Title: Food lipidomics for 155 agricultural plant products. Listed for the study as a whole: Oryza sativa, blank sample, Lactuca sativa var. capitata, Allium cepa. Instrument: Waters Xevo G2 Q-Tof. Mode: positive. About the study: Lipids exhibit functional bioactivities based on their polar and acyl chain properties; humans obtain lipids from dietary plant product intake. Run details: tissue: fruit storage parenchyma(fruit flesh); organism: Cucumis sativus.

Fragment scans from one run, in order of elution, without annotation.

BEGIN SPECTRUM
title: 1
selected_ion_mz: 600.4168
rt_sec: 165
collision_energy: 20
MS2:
109.100 <36>
109.107 <23>
119.089 <58>
133.116 <28>
147.113 <31>
159.117 <27>
163.112 <23>
171.124 <22>
174.123 <29>
181.100 <28>
185.130 <51>
190.136 <36>
198.140 <100>
199.149 <25>
211.146 <65>
221.152 <45>
221.163 <43>
222.157 <24>
223.149 <43>
248.140 <31>
291.214 <22>
340.211 <35>
END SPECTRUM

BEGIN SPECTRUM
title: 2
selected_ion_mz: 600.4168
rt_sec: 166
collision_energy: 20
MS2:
107.085 <37>
109.105 <35>
119.082 <100>
121.098 <32>
123.083 <44>
125.098 <57>
131.087 <48>
133.100 <50>
145.100 <56>
146.111 <31>
147.127 <36>
157.103 <64>
159.118 <52>
161.137 <36>
169.104 <29>
173.146 <37>
187.150 <37>
221.162 <46>
230.112 <36>
289.187 <29>
429.288 <32>
600.421 <45>
END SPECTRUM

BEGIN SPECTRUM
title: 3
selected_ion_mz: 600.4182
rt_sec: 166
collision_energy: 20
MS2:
109.103 <35>
123.083 <57>
142.081 <30>
145.100 <72>
145.108 <54>
157.098 <87>
159.118 <86>
163.110 <33>
172.127 <100>
173.132 <46>
183.114 <52>
211.147 <42>
221.160 <60>
222.150 <59>
223.142 <49>
223.159 <38>
236.149 <30>
237.166 <60>
316.220 <58>
352.223 <38>
365.260 <51>
600.427 <39>
END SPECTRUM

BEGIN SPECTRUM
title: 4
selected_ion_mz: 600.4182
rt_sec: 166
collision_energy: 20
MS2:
105.069 <26>
107.086 <26>
133.104 <40>
141.063 <35>
147.084 <37>
157.099 <55>
159.121 <33>
165.090 <48>
165.102 <48>
169.102 <28>
171.117 <26>
187.104 <56>
194.108 <21>
196.113 <28>
203.151 <32>
209.133 <57>
221.153 <100>
221.165 <34>
263.177 <28>
299.685 <25>
352.252 <30>
520.359 <21>
END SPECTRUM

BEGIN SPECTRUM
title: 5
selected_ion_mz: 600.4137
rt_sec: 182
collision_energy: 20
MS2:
107.089 <61>
131.087 <45>
133.097 <57>
145.081 <32>
145.101 <41>
153.127 <31>
157.096 <34>
157.104 <65>
159.114 <37>
161.132 <80>
173.137 <29>
183.113 <44>
183.121 <52>
195.120 <72>
197.126 <47>
197.135 <36>
199.146 <48>
209.128 <100>
209.149 <31>
221.165 <37>
283.190 <32>
376.280 <33>
END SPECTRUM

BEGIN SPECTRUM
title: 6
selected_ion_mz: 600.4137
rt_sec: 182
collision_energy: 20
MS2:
119.090 <51>
123.081 <34>
131.088 <32>
133.103 <40>
143.080 <37>
146.101 <40>
156.101 <36>
157.100 <57>
158.109 <67>
159.119 <77>
171.111 <36>
171.122 <36>
185.133 <33>
187.139 <100>
197.125 <33>
199.143 <57>
210.138 <32>
211.150 <45>
213.127 <38>
247.162 <100>
263.185 <37>
274.179 <33>
END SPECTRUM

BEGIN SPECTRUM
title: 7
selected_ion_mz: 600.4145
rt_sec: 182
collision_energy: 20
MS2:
107.085 <47>
107.096 <49>
109.066 <43>
121.059 <49>
123.083 <60>
130.098 <69>
143.082 <45>
157.099 <53>
159.086 <59>
159.115 <53>
160.086 <73>
169.102 <93>
182.099 <41>
196.113 <42>
203.098 <100>
211.148 <45>
213.164 <47>
235.156 <49>
247.165 <59>
301.214 <41>
421.297 <56>
520.347 <43>
END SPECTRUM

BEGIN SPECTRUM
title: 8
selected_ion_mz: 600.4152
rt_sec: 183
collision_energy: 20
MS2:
109.100 <43>
113.100 <37>
119.085 <27>
131.089 <42>
133.106 <54>
145.096 <41>
157.099 <38>
159.116 <78>
161.132 <32>
163.111 <33>
165.092 <33>
169.096 <100>
173.135 <26>
183.117 <35>
186.133 <69>
197.139 <28>
198.121 <31>
209.137 <53>
212.149 <34>
221.163 <53>
225.162 <33>
348.246 <36>
END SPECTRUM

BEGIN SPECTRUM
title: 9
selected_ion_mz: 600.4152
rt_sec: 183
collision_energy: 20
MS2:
105.069 <18>
107.086 <76>
119.092 <32>
121.101 <25>
133.103 <23>
143.087 <29>
145.095 <62>
157.099 <50>
158.116 <35>
159.114 <33>
160.128 <20>
161.093 <50>
171.122 <26>
187.146 <36>
203.152 <26>
209.131 <25>
219.115 <19>
221.151 <100>
223.141 <24>
241.150 <18>
353.246 <23>
600.412 <21>
END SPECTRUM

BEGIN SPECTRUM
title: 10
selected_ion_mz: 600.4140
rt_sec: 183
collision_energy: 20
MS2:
105.073 <23>
121.105 <23>
131.086 <20>
133.103 <35>
145.097 <47>
157.103 <21>
159.111 <21>
165.095 <24>
169.101 <23>
171.120 <23>
175.112 <22>
187.147 <35>
194.125 <25>
195.126 <23>
197.128 <68>
199.144 <36>
207.126 <26>
209.125 <33>
221.155 <80>
222.139 <31>
236.130 <100>
269.185 <31>
END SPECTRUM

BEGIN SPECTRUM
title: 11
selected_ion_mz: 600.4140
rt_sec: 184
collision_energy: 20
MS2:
107.079 <38>
121.100 <41>
121.112 <38>
131.081 <37>
133.101 <50>
143.085 <43>
147.111 <34>
157.105 <63>
159.118 <46>
165.089 <76>
175.115 <46>
183.123 <49>
185.127 <67>
195.114 <44>
209.130 <45>
221.137 <36>
221.160 <81>
246.102 <59>
247.138 <38>
454.289 <100>
492.359 <34>
527.366 <35>
END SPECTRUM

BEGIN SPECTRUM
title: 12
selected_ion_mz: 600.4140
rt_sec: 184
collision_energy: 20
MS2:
119.092 <81>
125.095 <67>
133.102 <66>
137.097 <43>
143.076 <37>
145.099 <48>
145.107 <100>
157.096 <66>
160.089 <71>
161.102 <36>
169.102 <34>
171.115 <41>
177.096 <39>
185.090 <48>
191.096 <83>
221.145 <75>
221.159 <68>
250.135 <63>
255.232 <42>
352.241 <33>
520.357 <51>
600.408 <33>
END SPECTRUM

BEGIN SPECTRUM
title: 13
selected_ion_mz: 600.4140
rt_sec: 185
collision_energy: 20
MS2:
105.067 <25>
135.081 <32>
141.133 <34>
145.058 <22>
145.108 <65>
147.136 <20>
159.118 <100>
169.102 <32>
171.069 <27>
171.118 <45>
183.121 <23>
184.120 <60>
184.130 <28>
185.128 <22>
185.138 <21>
199.150 <39>
221.154 <64>
239.180 <31>
249.168 <41>
279.165 <25>
380.243 <86>
520.344 <38>
END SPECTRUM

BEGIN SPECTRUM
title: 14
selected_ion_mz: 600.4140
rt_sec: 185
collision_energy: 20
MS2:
105.067 <52>
107.086 <22>
109.098 <36>
121.106 <34>
123.121 <23>
133.102 <22>
145.100 <40>
147.119 <59>
159.124 <50>
165.098 <24>
167.082 <24>
171.126 <26>
181.104 <48>
197.131 <45>
197.139 <42>
213.133 <22>
217.166 <100>
221.154 <26>
222.158 <70>
263.175 <23>
272.187 <33>
325.230 <24>
END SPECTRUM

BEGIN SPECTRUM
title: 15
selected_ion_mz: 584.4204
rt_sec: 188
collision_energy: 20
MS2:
107.086 <26>
119.088 <87>
121.059 <23>
123.081 <28>
133.101 <43>
135.120 <40>
137.099 <30>
145.099 <100>
146.101 <28>
147.118 <38>
156.097 <27>
157.104 <47>
169.097 <36>
171.116 <26>
183.120 <23>
199.133 <54>
199.145 <28>
209.137 <30>
213.160 <30>
225.166 <25>
237.163 <34>
584.418 <26>
END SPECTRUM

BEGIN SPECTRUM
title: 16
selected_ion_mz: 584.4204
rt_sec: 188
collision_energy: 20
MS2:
119.089 <29>
121.100 <60>
123.123 <34>
131.078 <96>
131.088 <35>
133.098 <49>
133.104 <25>
143.083 <23>
145.093 <25>
157.103 <100>
159.107 <45>
171.119 <25>
183.118 <40>
187.128 <29>
197.134 <31>
208.140 <30>
210.135 <34>
211.141 <28>
213.160 <27>
225.163 <34>
237.163 <25>
446.323 <23>
END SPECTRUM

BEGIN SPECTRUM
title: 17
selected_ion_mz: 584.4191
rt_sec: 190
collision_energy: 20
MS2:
109.099 <26>
119.077 <100>
119.085 <64>
121.101 <62>
131.091 <26>
133.104 <54>
138.108 <33>
145.107 <28>
146.107 <70>
157.103 <56>
159.114 <28>
175.149 <36>
181.126 <47>
193.134 <36>
197.128 <49>
209.134 <39>
210.138 <43>
236.149 <32>
271.179 <39>
280.247 <27>
303.225 <26>
560.167 <27>
END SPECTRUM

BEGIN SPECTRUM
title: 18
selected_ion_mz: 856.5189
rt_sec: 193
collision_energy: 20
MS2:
121.105 <16>
149.135 <16>
159.113 <19>
173.113 <14>
173.121 <25>
173.141 <19>
261.221 <62>
335.253 <100>
336.264 <47>
337.272 <28>
353.277 <26>
463.326 <13>
469.208 <59>
531.396 <37>
561.258 <27>
595.461 <68>
595.488 <28>
596.469 <15>
613.477 <60>
614.491 <29>
619.871 <18>
777.742 <13>
END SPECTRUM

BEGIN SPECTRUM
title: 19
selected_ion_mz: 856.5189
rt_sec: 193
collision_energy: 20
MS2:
109.106 <12>
135.114 <28>
159.116 <15>
164.153 <26>
225.130 <17>
241.194 <38>
261.225 <26>
289.213 <10>
335.237 <48>
335.259 <100>
336.254 <28>
369.238 <11>
561.267 <9>
561.296 <23>
595.463 <23>
595.492 <20>
596.478 <30>
597.475 <10>
613.484 <46>
613.507 <13>
614.471 <13>
614.495 <15>
END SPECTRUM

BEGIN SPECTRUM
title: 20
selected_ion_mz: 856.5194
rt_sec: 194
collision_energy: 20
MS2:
161.131 <16>
201.120 <21>
259.199 <23>
261.209 <8>
261.228 <27>
317.251 <13>
334.227 <9>
335.259 <100>
336.262 <15>
337.269 <18>
347.277 <29>
489.348 <9>
539.444 <12>
561.248 <11>
595.448 <28>
595.484 <21>
596.491 <16>
597.472 <14>
613.481 <36>
613.501 <19>
614.461 <9>
614.496 <13>
END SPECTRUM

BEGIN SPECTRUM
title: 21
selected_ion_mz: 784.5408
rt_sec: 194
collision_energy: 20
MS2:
147.121 <9>
175.148 <14>
213.149 <4>
271.197 <7>
289.212 <6>
313.209 <4>
313.275 <4>
319.234 <6>
331.251 <20>
331.268 <17>
332.257 <12>
387.289 <62>
388.289 <8>
411.354 <6>
616.405 <4>
643.525 <100>
644.511 <44>
644.543 <31>
645.500 <8>
645.536 <14>
662.525 <4>
741.489 <5>
END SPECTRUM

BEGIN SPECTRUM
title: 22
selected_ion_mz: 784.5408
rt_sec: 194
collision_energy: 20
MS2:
147.124 <4>
159.108 <4>
175.149 <15>
271.205 <14>
289.221 <4>
331.244 <10>
331.257 <11>
331.279 <16>
333.270 <4>
347.254 <4>
349.235 <5>
349.261 <4>
387.266 <13>
387.289 <48>
388.292 <25>
405.298 <8>
405.375 <4>
643.522 <100>
644.533 <57>
645.535 <7>
779.289 <4>
784.536 <10>
END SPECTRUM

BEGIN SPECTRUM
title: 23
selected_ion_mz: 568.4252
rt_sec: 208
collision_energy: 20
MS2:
119.081 <51>
121.103 <76>
132.091 <54>
133.098 <100>
142.081 <43>
157.095 <44>
159.113 <37>
159.120 <48>
169.102 <41>
173.128 <42>
173.137 <32>
175.141 <51>
183.113 <44>
185.134 <42>
189.131 <34>
211.138 <90>
285.200 <30>
319.201 <45>
338.249 <42>
338.263 <44>
431.321 <34>
476.372 <61>
END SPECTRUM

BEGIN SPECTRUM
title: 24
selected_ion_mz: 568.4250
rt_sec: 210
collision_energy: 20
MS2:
119.082 <58>
121.103 <40>
123.075 <21>
133.098 <48>
145.097 <100>
146.101 <25>
147.117 <30>
155.086 <50>
157.100 <40>
158.104 <21>
159.114 <30>
171.115 <31>
173.134 <44>
183.107 <34>
197.127 <23>
199.152 <22>
202.169 <25>
209.131 <31>
223.154 <20>
235.148 <20>
338.264 <28>
568.430 <49>
END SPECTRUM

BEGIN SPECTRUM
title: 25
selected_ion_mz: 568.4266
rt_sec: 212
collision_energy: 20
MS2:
108.094 <20>
121.102 <22>
129.066 <27>
131.082 <27>
133.097 <33>
143.084 <23>
145.100 <100>
147.112 <35>
157.098 <30>
159.117 <27>
169.099 <20>
171.114 <44>
173.136 <26>
175.148 <29>
183.119 <20>
199.148 <22>
261.156 <22>
335.227 <46>
415.302 <36>
430.326 <31>
476.354 <21>
476.370 <21>
END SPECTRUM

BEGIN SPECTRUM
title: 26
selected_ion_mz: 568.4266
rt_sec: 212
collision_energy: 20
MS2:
119.067 <11>
119.087 <34>
120.091 <26>
131.073 <35>
131.086 <19>
134.101 <11>
135.115 <33>
138.099 <11>
145.103 <57>
157.100 <31>
157.121 <12>
159.103 <46>
175.145 <20>
184.065 <12>
185.132 <28>
187.147 <14>
197.130 <13>
198.136 <13>
209.133 <11>
264.189 <18>
477.375 <100>
533.471 <11>
END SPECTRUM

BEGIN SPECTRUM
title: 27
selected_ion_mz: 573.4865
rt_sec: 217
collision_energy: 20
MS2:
109.097 <76>
121.105 <100>
133.103 <40>
135.115 <90>
139.146 <38>
161.128 <84>
179.149 <36>
204.145 <46>
239.234 <48>
261.222 <72>
313.261 <38>
317.258 <84>
END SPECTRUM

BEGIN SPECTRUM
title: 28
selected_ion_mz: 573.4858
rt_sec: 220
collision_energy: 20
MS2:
105.081 <4>
107.086 <10>
109.099 <3>
109.106 <13>
111.079 <2>
111.122 <2>
131.076 <10>
133.093 <6>
135.112 <2>
137.133 <3>
149.135 <5>
152.157 <9>
153.124 <2>
165.138 <3>
175.150 <3>
177.130 <3>
189.157 <2>
239.247 <2>
243.218 <4>
277.779 <5>
565.156 <7>
573.488 <100>
END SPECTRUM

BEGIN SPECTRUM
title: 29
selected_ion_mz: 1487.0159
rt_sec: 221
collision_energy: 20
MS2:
184.073 <12>
778.542 <100>
779.542 <40>
780.536 <2>
END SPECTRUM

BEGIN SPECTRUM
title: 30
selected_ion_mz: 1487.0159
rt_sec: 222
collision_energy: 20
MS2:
184.072 <17>
778.533 <100>
778.563 <30>
779.544 <39>
780.547 <4>
END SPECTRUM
